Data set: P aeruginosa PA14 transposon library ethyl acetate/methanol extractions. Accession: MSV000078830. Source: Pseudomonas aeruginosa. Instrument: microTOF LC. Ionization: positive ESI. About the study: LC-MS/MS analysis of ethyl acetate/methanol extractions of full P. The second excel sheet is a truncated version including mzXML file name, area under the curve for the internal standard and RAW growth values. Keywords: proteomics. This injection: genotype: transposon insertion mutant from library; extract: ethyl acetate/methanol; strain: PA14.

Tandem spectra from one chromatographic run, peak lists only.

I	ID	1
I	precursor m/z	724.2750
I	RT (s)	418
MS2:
mz 399.0852 intens 2
mz 439.2024 intens 3
mz 495.2659 intens 6
mz 496.2704 intens 4
mz 551.3280 intens 4
mz 607.3925 intens 3
mz 663.4576 intens 3
mz 667.1979 intens 2
mz 683.2277 intens 18
mz 684.2407 intens 5
mz 685.2271 intens 6
mz 685.4354 intens 100
mz 686.2175 intens 2
mz 686.4391 intens 34
$$$$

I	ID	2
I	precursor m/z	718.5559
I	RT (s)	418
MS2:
mz 97.1031 intens 8
mz 111.1162 intens 9
mz 220.2072 intens 9
mz 247.2469 intens 11
mz 265.2560 intens 14
mz 280.2626 intens 19
mz 282.2899 intens 13
mz 313.2643 intens 10
mz 383.1534 intens 10
mz 551.3171 intens 26
mz 575.5068 intens 53
mz 577.5196 intens 100
mz 578.5171 intens 25
mz 683.2336 intens 10
$$$$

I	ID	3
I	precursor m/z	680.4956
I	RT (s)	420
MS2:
mz 215.1388 intens 13
mz 383.1365 intens 39
mz 384.1501 intens 10
mz 439.2109 intens 57
mz 440.2065 intens 18
mz 495.2685 intens 100
mz 496.2706 intens 50
mz 551.3311 intens 81
mz 552.3239 intens 34
mz 607.3925 intens 66
mz 608.3893 intens 41
mz 643.2908 intens 17
mz 663.4578 intens 20
mz 664.4644 intens 26
$$$$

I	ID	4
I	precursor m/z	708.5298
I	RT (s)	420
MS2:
mz 383.1401 intens 13
mz 397.3824 intens 13
mz 439.2059 intens 53
mz 495.2645 intens 100
mz 496.2687 intens 17
mz 551.3328 intens 100
mz 552.3362 intens 19
mz 553.3436 intens 15
mz 607.3879 intens 76
mz 608.4062 intens 13
mz 609.3815 intens 14
mz 644.3909 intens 14
mz 663.4466 intens 56
mz 664.4617 intens 28
$$$$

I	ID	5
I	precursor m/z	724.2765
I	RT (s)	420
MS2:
mz 439.2110 intens 5
mz 495.2693 intens 8
mz 496.2708 intens 5
mz 551.3254 intens 5
mz 552.3350 intens 4
mz 607.3948 intens 5
mz 663.4487 intens 3
mz 667.2023 intens 3
mz 683.2323 intens 13
mz 684.2418 intens 9
mz 685.2293 intens 8
mz 685.4371 intens 100
mz 686.4377 intens 26
mz 687.4406 intens 3
$$$$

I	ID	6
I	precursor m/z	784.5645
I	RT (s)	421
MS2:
mz 118.0889 intens 8
mz 122.0999 intens 100
mz 123.1028 intens 17
mz 124.0922 intens 7
mz 197.0706 intens 7
mz 393.2888 intens 13
mz 414.2668 intens 8
mz 424.2902 intens 6
mz 453.3000 intens 11
mz 495.2633 intens 9
mz 551.3310 intens 9
mz 608.4381 intens 8
mz 664.4462 intens 8
mz 685.4560 intens 7
$$$$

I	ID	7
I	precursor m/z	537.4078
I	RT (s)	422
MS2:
mz 286.1743 intens 42
mz 369.1979 intens 100
mz 468.2550 intens 26
mz 495.2819 intens 32
$$$$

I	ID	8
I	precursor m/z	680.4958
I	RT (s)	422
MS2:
mz 327.0689 intens 9
mz 383.1519 intens 11
mz 439.2047 intens 50
mz 440.2045 intens 28
mz 495.2690 intens 100
mz 496.2614 intens 20
mz 497.2712 intens 12
mz 551.3223 intens 72
mz 552.3309 intens 22
mz 553.3431 intens 9
mz 607.3874 intens 69
mz 608.3964 intens 24
mz 663.4547 intens 29
mz 664.4708 intens 16
$$$$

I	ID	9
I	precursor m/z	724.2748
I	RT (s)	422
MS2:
mz 439.2081 intens 2
mz 440.1990 intens 3
mz 495.2603 intens 6
mz 551.3255 intens 5
mz 607.3848 intens 11
mz 663.4498 intens 3
mz 664.4648 intens 3
mz 683.2313 intens 8
mz 684.2451 intens 3
mz 685.2173 intens 5
mz 685.4365 intens 100
mz 686.2323 intens 2
mz 686.4358 intens 33
mz 687.4426 intens 3
$$$$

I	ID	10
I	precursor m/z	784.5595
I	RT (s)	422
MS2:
mz 118.0822 intens 4
mz 122.0989 intens 100
mz 123.0946 intens 13
mz 124.0890 intens 10
mz 125.0884 intens 9
mz 173.1150 intens 3
mz 439.1901 intens 3
mz 495.2620 intens 7
mz 496.2647 intens 3
mz 551.3303 intens 4
mz 552.3356 intens 4
mz 607.3941 intens 3
mz 661.4604 intens 3
mz 685.4528 intens 4
$$$$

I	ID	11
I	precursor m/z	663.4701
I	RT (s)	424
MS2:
mz 251.0467 intens 5
mz 307.1159 intens 5
mz 327.0780 intens 12
mz 383.1379 intens 40
mz 384.1452 intens 8
mz 439.2019 intens 56
mz 440.2042 intens 14
mz 495.2648 intens 100
mz 496.2679 intens 28
mz 551.3268 intens 80
mz 552.3287 intens 30
mz 553.3351 intens 7
mz 607.3904 intens 32
mz 608.3922 intens 13
$$$$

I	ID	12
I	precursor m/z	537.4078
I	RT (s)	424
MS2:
mz 126.0523 intens 56
mz 198.0918 intens 86
mz 198.1725 intens 78
mz 369.2035 intens 100
mz 370.2141 intens 78
$$$$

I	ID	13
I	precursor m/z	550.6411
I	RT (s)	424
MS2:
mz 175.1500 intens 13
mz 296.3332 intens 10
mz 298.3483 intens 100
mz 299.3571 intens 30
mz 300.3438 intens 7
mz 396.2773 intens 14
mz 399.3921 intens 15
mz 424.9728 intens 18
mz 427.3017 intens 14
mz 433.2382 intens 12
mz 547.3840 intens 9
mz 548.5862 intens 13
$$$$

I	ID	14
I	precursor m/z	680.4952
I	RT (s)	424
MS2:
mz 177.1634 intens 12
mz 304.3082 intens 7
mz 327.0771 intens 9
mz 383.1430 intens 24
mz 439.2023 intens 39
mz 440.2151 intens 13
mz 495.2608 intens 83
mz 496.2719 intens 13
mz 551.3276 intens 100
mz 552.3251 intens 22
mz 607.3917 intens 65
mz 608.3929 intens 17
mz 663.4599 intens 15
mz 664.4377 intens 15
$$$$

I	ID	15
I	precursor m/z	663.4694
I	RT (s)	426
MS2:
mz 307.1094 intens 6
mz 327.0750 intens 9
mz 383.1423 intens 36
mz 384.1494 intens 5
mz 439.2018 intens 65
mz 440.2070 intens 13
mz 495.2651 intens 100
mz 496.2684 intens 27
mz 497.2767 intens 5
mz 551.3272 intens 66
mz 552.3323 intens 27
mz 553.3299 intens 6
mz 607.3874 intens 35
mz 608.3931 intens 4
$$$$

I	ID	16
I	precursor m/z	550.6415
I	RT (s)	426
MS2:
mz 85.1057 intens 15
mz 221.8659 intens 9
mz 235.1417 intens 16
mz 267.1046 intens 12
mz 296.3307 intens 15
mz 298.3496 intens 100
mz 299.3463 intens 35
mz 325.3186 intens 10
mz 357.9193 intens 8
mz 547.2619 intens 9
mz 548.6281 intens 13
$$$$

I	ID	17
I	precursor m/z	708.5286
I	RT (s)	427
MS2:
mz 383.1432 intens 9
mz 439.2039 intens 35
mz 440.2008 intens 32
mz 495.2664 intens 100
mz 496.2656 intens 28
mz 497.2681 intens 9
mz 551.3300 intens 48
mz 552.3277 intens 27
mz 607.3921 intens 46
mz 608.3925 intens 17
mz 648.1179 intens 8
mz 663.4525 intens 22
mz 664.4633 intens 8
mz 665.4447 intens 7
$$$$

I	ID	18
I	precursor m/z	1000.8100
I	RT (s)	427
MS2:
mz 338.3364 intens 9
mz 340.3938 intens 9
mz 341.2766 intens 7
mz 439.2065 intens 21
mz 495.2699 intens 78
mz 496.2664 intens 26
mz 537.3881 intens 9
mz 551.3289 intens 62
mz 552.3293 intens 17
mz 607.3922 intens 100
mz 608.3917 intens 40
mz 609.4003 intens 8
mz 663.4515 intens 64
mz 664.4561 intens 43
$$$$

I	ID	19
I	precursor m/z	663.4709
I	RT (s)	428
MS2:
mz 251.0517 intens 4
mz 327.0847 intens 16
mz 363.1665 intens 4
mz 383.1419 intens 29
mz 439.2047 intens 55
mz 440.2078 intens 15
mz 495.2666 intens 100
mz 496.2652 intens 26
mz 497.2796 intens 6
mz 551.3279 intens 73
mz 552.3372 intens 22
mz 553.3369 intens 4
mz 607.3922 intens 23
mz 608.3923 intens 7
$$$$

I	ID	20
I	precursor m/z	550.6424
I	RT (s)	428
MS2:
mz 71.0910 intens 7
mz 286.1849 intens 8
mz 296.3338 intens 9
mz 298.3493 intens 100
mz 299.3534 intens 18
mz 300.3412 intens 15
mz 302.7986 intens 11
mz 302.9317 intens 13
mz 339.7543 intens 8
mz 428.7268 intens 6
mz 481.2678 intens 6
mz 510.3457 intens 7
mz 548.6200 intens 12
mz 549.0082 intens 8
$$$$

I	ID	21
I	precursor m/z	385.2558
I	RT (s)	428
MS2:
mz 84.9896 intens 4
mz 101.9481 intens 3
mz 102.0125 intens 32
mz 118.9739 intens 4
mz 160.9953 intens 60
mz 161.9883 intens 4
mz 162.9885 intens 3
mz 214.1492 intens 3
mz 231.1091 intens 4
mz 273.1197 intens 100
mz 274.1284 intens 12
mz 275.1179 intens 10
mz 280.7334 intens 2
mz 382.9299 intens 3
$$$$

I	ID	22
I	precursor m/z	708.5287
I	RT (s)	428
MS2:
mz 383.1432 intens 9
mz 384.1490 intens 11
mz 439.2012 intens 66
mz 440.2129 intens 17
mz 495.2646 intens 100
mz 496.2633 intens 44
mz 497.2752 intens 8
mz 551.3237 intens 52
mz 552.3245 intens 22
mz 607.3911 intens 87
mz 608.3845 intens 36
mz 609.4089 intens 13
mz 663.4524 intens 34
mz 664.4581 intens 25
$$$$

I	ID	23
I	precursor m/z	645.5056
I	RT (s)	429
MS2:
mz 474.1628 intens 11
mz 588.2935 intens 15
mz 602.9938 intens 15
mz 645.4979 intens 100
$$$$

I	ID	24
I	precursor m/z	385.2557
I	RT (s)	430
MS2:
mz 102.0142 intens 35
mz 118.9731 intens 4
mz 119.9738 intens 2
mz 126.0386 intens 4
mz 160.9973 intens 78
mz 161.9903 intens 2
mz 162.9906 intens 6
mz 231.1002 intens 2
mz 232.1126 intens 2
mz 273.1230 intens 100
mz 274.1217 intens 14
mz 275.1216 intens 13
mz 325.3312 intens 2
mz 383.4270 intens 2
$$$$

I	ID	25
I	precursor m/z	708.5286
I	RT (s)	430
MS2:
mz 193.0210 intens 9
mz 225.0490 intens 9
mz 383.1380 intens 22
mz 439.2039 intens 67
mz 495.2635 intens 95
mz 496.2693 intens 37
mz 497.2643 intens 17
mz 551.3254 intens 65
mz 552.3295 intens 52
mz 607.3932 intens 100
mz 608.3936 intens 19
mz 609.3983 intens 8
mz 663.4534 intens 52
mz 664.4539 intens 23
$$$$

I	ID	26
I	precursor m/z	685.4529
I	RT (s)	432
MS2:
mz 255.2299 intens 71
mz 288.2387 intens 47
mz 297.2796 intens 44
mz 317.1863 intens 64
mz 344.3179 intens 49
mz 401.2823 intens 47
mz 440.1809 intens 71
mz 495.2697 intens 47
mz 496.2635 intens 100
mz 501.3596 intens 47
mz 553.3618 intens 62
mz 608.3773 intens 56
mz 619.9399 intens 44
mz 635.2208 intens 78
$$$$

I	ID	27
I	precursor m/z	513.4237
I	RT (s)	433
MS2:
mz 89.0084 intens 57
mz 177.0882 intens 52
mz 260.1823 intens 50
mz 263.1621 intens 60
mz 272.2033 intens 100
mz 286.1755 intens 62
mz 342.3337 intens 55
mz 481.3399 intens 82
mz 510.4946 intens 45
mz 511.5007 intens 80
$$$$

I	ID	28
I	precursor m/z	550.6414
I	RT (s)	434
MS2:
mz 90.9610 intens 6
mz 164.0704 intens 5
mz 199.1527 intens 6
mz 202.1684 intens 6
mz 214.1591 intens 6
mz 230.8035 intens 8
mz 292.1907 intens 7
mz 296.3334 intens 16
mz 298.3468 intens 100
mz 299.3515 intens 30
mz 376.2251 intens 6
mz 417.4399 intens 8
mz 496.0067 intens 6
mz 548.6111 intens 7
$$$$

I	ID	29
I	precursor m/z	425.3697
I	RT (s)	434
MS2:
mz 156.0953 intens 7
mz 174.1484 intens 7
mz 202.1412 intens 5
mz 237.1309 intens 7
mz 244.8088 intens 6
mz 261.1492 intens 8
mz 331.3603 intens 5
mz 333.1960 intens 7
mz 347.8509 intens 6
mz 351.2185 intens 6
mz 393.2811 intens 5
mz 407.3015 intens 6
mz 408.2963 intens 6
mz 423.3297 intens 100
$$$$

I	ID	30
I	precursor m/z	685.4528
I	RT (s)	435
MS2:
mz 265.1403 intens 8
mz 465.1715 intens 9
mz 544.8955 intens 7
mz 591.4997 intens 6
mz 685.4440 intens 100
$$$$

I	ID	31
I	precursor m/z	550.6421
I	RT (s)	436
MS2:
mz 234.0865 intens 11
mz 258.1483 intens 9
mz 288.1928 intens 8
mz 296.3336 intens 17
mz 298.3487 intens 100
mz 299.3533 intens 32
mz 300.3400 intens 12
mz 355.0538 intens 9
mz 536.8276 intens 6
mz 548.2296 intens 7
mz 548.6058 intens 8
mz 548.8715 intens 8
mz 549.1343 intens 5
$$$$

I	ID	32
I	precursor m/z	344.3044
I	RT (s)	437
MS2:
mz 175.0568 intens 5
mz 203.1288 intens 7
mz 230.1571 intens 11
mz 245.1757 intens 8
mz 246.1852 intens 12
mz 263.9048 intens 8
mz 298.2228 intens 6
mz 314.2501 intens 20
mz 315.2452 intens 9
mz 328.2593 intens 100
mz 329.2686 intens 37
mz 330.2840 intens 9
mz 341.3046 intens 6
mz 342.2594 intens 10
$$$$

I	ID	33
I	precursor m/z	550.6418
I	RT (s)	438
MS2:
mz 255.1554 intens 7
mz 262.1774 intens 7
mz 280.2615 intens 9
mz 286.1781 intens 9
mz 296.3315 intens 7
mz 298.3462 intens 100
mz 299.3498 intens 13
mz 300.3589 intens 8
mz 326.3748 intens 9
mz 441.2860 intens 7
mz 476.6745 intens 7
mz 506.4326 intens 6
mz 547.3839 intens 6
mz 548.8533 intens 7
$$$$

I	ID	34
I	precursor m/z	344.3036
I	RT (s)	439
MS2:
mz 162.0502 intens 32
mz 186.0519 intens 25
mz 230.1654 intens 38
mz 232.1684 intens 24
mz 302.2308 intens 26
mz 328.2593 intens 100
mz 329.2819 intens 48
mz 330.2670 intens 75
mz 341.2745 intens 23
mz 341.3921 intens 29
mz 342.2351 intens 21
$$$$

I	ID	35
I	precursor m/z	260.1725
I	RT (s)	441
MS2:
mz 106.0688 intens 15
mz 146.0622 intens 14
mz 147.0759 intens 24
mz 159.0710 intens 32
mz 174.0552 intens 13
mz 175.0631 intens 100
mz 176.0623 intens 11
mz 186.0540 intens 21
mz 187.0542 intens 12
mz 188.0756 intens 18
mz 189.0738 intens 22
mz 235.0731 intens 11
$$$$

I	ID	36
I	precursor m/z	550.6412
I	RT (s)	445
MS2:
mz 170.0920 intens 10
mz 213.1425 intens 13
mz 260.1805 intens 9
mz 296.3333 intens 20
mz 298.3500 intens 100
mz 298.8071 intens 9
mz 299.3655 intens 16
mz 368.4012 intens 13
mz 497.2662 intens 23
$$$$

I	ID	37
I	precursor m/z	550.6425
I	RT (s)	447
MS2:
mz 287.2733 intens 25
mz 296.3210 intens 45
mz 298.3430 intens 100
mz 367.3239 intens 15
mz 385.1634 intens 20
mz 445.9586 intens 19
mz 547.3483 intens 15
$$$$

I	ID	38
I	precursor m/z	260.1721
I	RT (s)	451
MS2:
mz 132.0471 intens 36
mz 146.0635 intens 57
mz 147.0555 intens 52
mz 159.0653 intens 30
mz 170.0920 intens 38
mz 175.0639 intens 100
mz 186.0700 intens 38
mz 188.0755 intens 73
mz 243.1648 intens 39
$$$$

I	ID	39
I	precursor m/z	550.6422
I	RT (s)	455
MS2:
mz 168.0041 intens 13
mz 235.0933 intens 13
mz 270.1974 intens 13
mz 285.0864 intens 11
mz 298.3457 intens 100
mz 299.3482 intens 16
mz 319.0268 intens 9
mz 331.1973 intens 13
mz 548.6056 intens 16
$$$$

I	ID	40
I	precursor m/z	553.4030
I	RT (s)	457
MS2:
mz 263.2005 intens 5
mz 296.3171 intens 1
mz 298.3431 intens 12
mz 299.3507 intens 7
mz 313.1805 intens 85
mz 314.1830 intens 15
mz 315.1737 intens 3
mz 347.1107 intens 2
mz 356.1585 intens 2
mz 487.4364 intens 2
mz 491.1303 intens 2
mz 550.6237 intens 100
mz 551.3476 intens 4
mz 551.6281 intens 67
$$$$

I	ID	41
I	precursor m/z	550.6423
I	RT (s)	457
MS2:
mz 209.2141 intens 2
mz 263.1970 intens 15
mz 286.1875 intens 2
mz 296.3206 intens 3
mz 297.2980 intens 3
mz 298.3495 intens 20
mz 299.3480 intens 5
mz 313.1794 intens 100
mz 314.1823 intens 5
mz 315.1650 intens 2
mz 472.0242 intens 3
mz 546.0511 intens 3
mz 548.1594 intens 1
$$$$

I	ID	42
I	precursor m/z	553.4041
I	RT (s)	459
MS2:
mz 263.1996 intens 2
mz 264.2244 intens 2
mz 286.1821 intens 2
mz 287.1858 intens 2
mz 296.3354 intens 3
mz 298.3482 intens 19
mz 299.3517 intens 6
mz 313.1814 intens 28
mz 314.1861 intens 5
mz 315.1679 intens 2
mz 424.4834 intens 2
mz 509.2181 intens 4
mz 550.6260 intens 100
mz 551.6296 intens 54
$$$$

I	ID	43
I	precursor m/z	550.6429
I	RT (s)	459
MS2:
mz 169.1609 intens 16
mz 215.0341 intens 10
mz 286.1821 intens 25
mz 296.3234 intens 11
mz 296.9127 intens 10
mz 298.3430 intens 92
mz 299.3434 intens 24
mz 313.1757 intens 100
mz 331.7043 intens 14
mz 404.1929 intens 12
mz 475.3524 intens 14
mz 515.4941 intens 15
mz 547.3613 intens 17
mz 548.3757 intens 17
$$$$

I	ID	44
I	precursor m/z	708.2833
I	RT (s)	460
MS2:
mz 299.0174 intens 6
mz 315.0542 intens 5
mz 317.0239 intens 7
mz 333.0520 intens 6
mz 383.0840 intens 9
mz 415.1047 intens 9
mz 433.1168 intens 6
mz 613.1760 intens 8
mz 651.1983 intens 7
mz 667.2355 intens 100
mz 668.2365 intens 40
mz 669.2366 intens 30
mz 670.2271 intens 16
mz 685.2419 intens 8
$$$$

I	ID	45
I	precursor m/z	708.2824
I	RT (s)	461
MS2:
mz 253.0629 intens 7
mz 299.0206 intens 10
mz 315.0583 intens 5
mz 317.0389 intens 7
mz 333.0584 intens 7
mz 383.0848 intens 10
mz 384.0872 intens 6
mz 651.2005 intens 15
mz 653.1927 intens 8
mz 667.2351 intens 100
mz 668.2379 intens 31
mz 669.2240 intens 34
mz 670.2327 intens 22
mz 672.2192 intens 5
$$$$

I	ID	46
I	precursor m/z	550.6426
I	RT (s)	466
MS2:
mz 85.1068 intens 15
mz 269.1703 intens 9
mz 286.1814 intens 19
mz 296.3546 intens 9
mz 298.3431 intens 100
mz 299.3485 intens 27
mz 458.3201 intens 8
mz 461.8612 intens 11
mz 511.3522 intens 9
mz 547.7280 intens 6
$$$$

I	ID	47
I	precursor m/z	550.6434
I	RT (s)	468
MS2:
mz 177.1296 intens 19
mz 231.0641 intens 19
mz 298.3469 intens 100
mz 299.3586 intens 12
mz 547.3810 intens 17
mz 548.4402 intens 15
mz 548.6269 intens 8
$$$$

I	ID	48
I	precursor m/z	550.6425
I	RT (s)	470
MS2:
mz 245.1368 intens 10
mz 265.1909 intens 10
mz 270.3119 intens 9
mz 298.3449 intens 100
mz 299.3702 intens 10
mz 548.3263 intens 6
$$$$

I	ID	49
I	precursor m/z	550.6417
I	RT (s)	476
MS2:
mz 298.3454 intens 100
mz 299.3407 intens 22
mz 324.3516 intens 26
mz 387.8448 intens 22
mz 483.4622 intens 23
mz 507.3802 intens 25
$$$$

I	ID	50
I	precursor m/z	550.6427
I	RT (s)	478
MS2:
mz 158.0996 intens 19
mz 199.1156 intens 13
mz 215.0637 intens 13
mz 286.2165 intens 13
mz 296.3382 intens 16
mz 298.3472 intens 100
mz 299.3451 intens 18
mz 330.2455 intens 18
mz 487.4106 intens 15
mz 510.3731 intens 12
mz 548.6335 intens 13
$$$$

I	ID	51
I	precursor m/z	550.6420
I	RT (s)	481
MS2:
mz 90.0030 intens 34
mz 137.1347 intens 30
mz 175.0915 intens 40
mz 298.3512 intens 100
mz 299.3483 intens 31
mz 300.3637 intens 31
mz 375.1744 intens 26
mz 548.1132 intens 23
mz 548.6058 intens 24
$$$$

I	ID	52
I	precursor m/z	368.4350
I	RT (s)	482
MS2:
mz 130.1650 intens 73
mz 188.9605 intens 54
mz 226.2557 intens 49
mz 284.2943 intens 100
mz 285.2917 intens 61
$$$$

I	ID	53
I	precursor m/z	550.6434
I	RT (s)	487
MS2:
mz 286.1835 intens 11
mz 298.3468 intens 100
mz 299.3487 intens 20
mz 398.7670 intens 17
mz 413.2668 intens 14
mz 449.7361 intens 16
mz 455.3225 intens 16
mz 510.3864 intens 18
mz 547.8728 intens 9
$$$$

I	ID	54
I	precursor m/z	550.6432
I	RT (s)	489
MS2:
mz 85.1067 intens 39
mz 171.1155 intens 19
mz 298.3465 intens 100
mz 299.3529 intens 41
mz 301.2131 intens 20
mz 324.1572 intens 15
mz 503.4121 intens 22
mz 506.3242 intens 14
mz 509.4450 intens 17
mz 522.5104 intens 20
mz 547.3640 intens 18
$$$$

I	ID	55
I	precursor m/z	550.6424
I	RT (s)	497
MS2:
mz 107.9671 intens 26
mz 286.1826 intens 22
mz 298.3444 intens 100
mz 299.3455 intens 25
mz 396.4272 intens 20
mz 547.8544 intens 18
mz 548.6454 intens 17
$$$$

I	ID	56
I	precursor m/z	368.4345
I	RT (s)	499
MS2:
mz 284.2972 intens 100
mz 307.0270 intens 57
mz 366.3728 intens 59
$$$$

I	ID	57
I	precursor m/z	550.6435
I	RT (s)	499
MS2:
mz 279.2181 intens 23
mz 296.3439 intens 16
mz 298.3495 intens 100
mz 511.3705 intens 28
$$$$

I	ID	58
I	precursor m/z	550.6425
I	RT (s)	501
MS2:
mz 292.2220 intens 18
mz 296.3333 intens 23
mz 298.3517 intens 100
mz 299.3662 intens 18
$$$$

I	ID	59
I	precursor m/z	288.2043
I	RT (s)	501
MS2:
mz 100.0711 intens 11
mz 132.0838 intens 13
mz 146.0578 intens 20
mz 147.0686 intens 12
mz 159.0710 intens 11
mz 162.0836 intens 17
mz 172.0762 intens 15
mz 174.0719 intens 15
mz 175.0660 intens 38
mz 186.0549 intens 37
mz 198.0966 intens 10
mz 200.1064 intens 12
mz 201.0784 intens 11
mz 286.1828 intens 100
$$$$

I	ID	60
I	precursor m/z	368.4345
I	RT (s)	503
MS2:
mz 284.2964 intens 100
mz 324.3412 intens 39
$$$$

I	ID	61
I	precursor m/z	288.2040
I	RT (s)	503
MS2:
mz 146.0599 intens 34
mz 161.0520 intens 19
mz 175.0596 intens 65
mz 176.0753 intens 17
mz 185.0802 intens 18
mz 186.0561 intens 49
mz 188.0708 intens 20
mz 189.0905 intens 20
mz 198.0914 intens 23
mz 200.0700 intens 20
mz 231.1120 intens 32
mz 242.1516 intens 17
mz 268.2927 intens 19
mz 286.1827 intens 100
$$$$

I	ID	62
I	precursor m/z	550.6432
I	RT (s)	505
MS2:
mz 150.1242 intens 19
mz 286.1730 intens 15
mz 296.2339 intens 11
mz 296.3326 intens 17
mz 297.3100 intens 14
mz 298.3516 intens 100
mz 299.3531 intens 35
mz 543.0632 intens 20
$$$$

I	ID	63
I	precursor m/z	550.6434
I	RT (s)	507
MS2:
mz 85.1070 intens 12
mz 184.0847 intens 7
mz 276.2759 intens 8
mz 296.3340 intens 11
mz 298.3485 intens 100
mz 299.2591 intens 7
mz 299.3495 intens 25
mz 326.3768 intens 9
mz 445.7856 intens 9
mz 499.4884 intens 12
mz 509.3805 intens 10
mz 511.8073 intens 12
mz 547.4651 intens 7
mz 547.9921 intens 7
$$$$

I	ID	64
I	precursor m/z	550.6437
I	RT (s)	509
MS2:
mz 136.0765 intens 10
mz 159.9727 intens 8
mz 211.9904 intens 8
mz 226.9550 intens 8
mz 286.1846 intens 16
mz 298.3473 intens 100
mz 299.3517 intens 17
mz 357.2803 intens 13
mz 399.8511 intens 9
mz 508.4461 intens 8
mz 509.3520 intens 9
mz 511.4492 intens 8
mz 547.9029 intens 8
mz 548.8134 intens 9
$$$$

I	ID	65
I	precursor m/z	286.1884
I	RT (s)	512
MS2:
mz 119.0743 intens 12
mz 146.0601 intens 11
mz 147.0710 intens 23
mz 172.0762 intens 11
mz 175.0622 intens 54
mz 176.0960 intens 12
mz 186.0564 intens 100
mz 187.0625 intens 10
mz 188.0691 intens 30
mz 189.1104 intens 9
mz 202.0804 intens 8
mz 226.2065 intens 12
mz 270.1757 intens 12
mz 284.1607 intens 10
$$$$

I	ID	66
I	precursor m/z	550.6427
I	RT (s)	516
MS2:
mz 115.9650 intens 38
mz 129.0683 intens 34
mz 219.0923 intens 36
mz 272.2012 intens 46
mz 288.1931 intens 31
mz 298.3520 intens 100
mz 299.3469 intens 34
mz 459.4947 intens 54
$$$$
